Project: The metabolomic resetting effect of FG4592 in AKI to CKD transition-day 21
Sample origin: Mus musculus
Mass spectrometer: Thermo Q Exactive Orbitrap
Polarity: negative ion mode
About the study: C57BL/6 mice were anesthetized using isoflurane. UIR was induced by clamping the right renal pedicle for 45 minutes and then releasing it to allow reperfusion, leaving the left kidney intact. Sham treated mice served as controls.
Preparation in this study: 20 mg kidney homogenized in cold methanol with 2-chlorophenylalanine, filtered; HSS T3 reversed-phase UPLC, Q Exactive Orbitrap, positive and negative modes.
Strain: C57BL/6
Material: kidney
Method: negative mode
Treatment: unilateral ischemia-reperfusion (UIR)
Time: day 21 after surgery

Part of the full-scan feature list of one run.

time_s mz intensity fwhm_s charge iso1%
31 241.083 1.6e5 6 - -
31 153.029 1.4e5 6 - -
31 139.014 1.0e5 26 - -
31 297.120 1.0e5 15 - -
31 233.154 9.9e4 4 - -
31 141.018 7.8e4 21 - -
31 157.086 6.6e4 7 - -
31 138.055 5.8e4 38 - -
33 142.086 7.6e5 6 - -
33 135.044 4.5e5 6 - -
33 148.042 2.9e5 14 - -
33 115.919 2.8e5 5 - -
33 118.050 2.8e5 16 - -
33 115.039 1.7e5 46 - -
33 146.023 1.6e5 9 - -
33 102.026 1.5e5 13 - -
33 151.039 1.5e5 11 - -
33 136.039 1.2e5 40 - -
35 136.890 7.8e5 37 - -
35 125.034 4.0e5 12 - -
35 135.893 2.7e5 19 - -
35 140.985 1.4e5 15 - -
35 141.029 1.0e5 41 - -
35 143.914 9.3e4 33 - -
35 197.066 7.8e4 29 - -
35 155.045 7.6e4 18 - -
35 146.081 6.2e4 8 - -
35 161.035 5.5e4 18 - -
35 177.902 4.6e4 33 - -
35 118.040 4.2e4 41 - -
35 176.034 3.6e4 23 - -
35 153.066 3.6e4 16 - -
36 87.007 2.9e5 9 - -
36 126.029 2.4e5 16 - -
36 144.065 2.3e5 9 - -
36 171.019 2.3e5 16 1 11
36 157.049 4.3e4 28 - -
36 213.879 3.9e4 17 - -
36 237.871 3.5e4 31 - -
36 109.028 3.4e4 14 - -
38 137.023 4.1e5 11 - -
38 129.018 1.9e5 10 - -
39 114.933 1.2e5 32 - -
39 170.832 4.1e4 20 - -
40 273.884 3.5e5 33 1 8
40 142.050 3.4e5 10 - -
40 117.927 2.8e5 33 - -
40 350.861 2.8e5 31 - -
40 127.014 1.9e5 8 - -
40 286.912 1.1e5 23 - -
40 194.896 6.0e4 7 - -
40 159.084 3.9e4 38 - -
40 201.124 3.8e4 41 - -
40 134.035 3.3e4 13 - -
41 110.023 8.8e4 48 - -
41 152.034 7.6e4 42 - -
41 197.902 4.4e4 31 - -
41 147.029 1.8e5 19 - -
41 129.054 1.2e5 11 - -
41 166.043 5.3e4 33 - -
41 167.045 4.0e4 28 - -
41 138.026 3.3e4 43 - -
42 100.002 4.4e4 17 - -
42 240.871 4.1e4 33 - -
42 142.050 3.6e5 7 1 8
42 137.023 3.5e5 3 - -
42 130.050 2.4e5 12 - -
43 219.051 1.3e5 53 - -
43 156.065 1.3e5 22 - -
43 216.013 6.3e4 11 - -
43 190.014 5.5e4 41 - -
43 112.003 5.3e4 30 - -
43 112.984 4.7e5 14 - -
43 124.039 3.0e5 14 - -
43 125.034 2.5e5 3 - -
43 144.065 2.4e5 5 - -
43 127.014 2.2e5 5 - -
43 162.019 1.4e5 45 - -
43 196.909 1.2e5 33 - -
43 151.039 1.1e5 35 - -
43 164.057 9.0e4 44 - -
43 96.968 8.1e4 38 - -
43 166.050 6.8e4 44 - -
43 170.081 3.5e4 19 - -
43 165.039 8.2e5 33 - -
43 130.086 7.1e5 3 - -
43 192.911 4.4e5 33 - -
43 116.034 2.6e5 15 1 7
43 119.034 9.7e4 12 - -
43 270.889 9.1e4 33 - -
43 112.014 7.3e4 40 - -
43 253.093 5.4e4 38 - -
43 428.838 5.3e4 28 1 30
43 152.045 3.5e4 25 - -
44 129.018 2.1e5 3 - -
44 210.931 1.5e5 28 - -
44 123.007 1.2e5 45 - -
44 173.045 3.4e4 38 - -
44 138.030 4.3e4 35 - -
44 132.922 4.0e4 35 - -
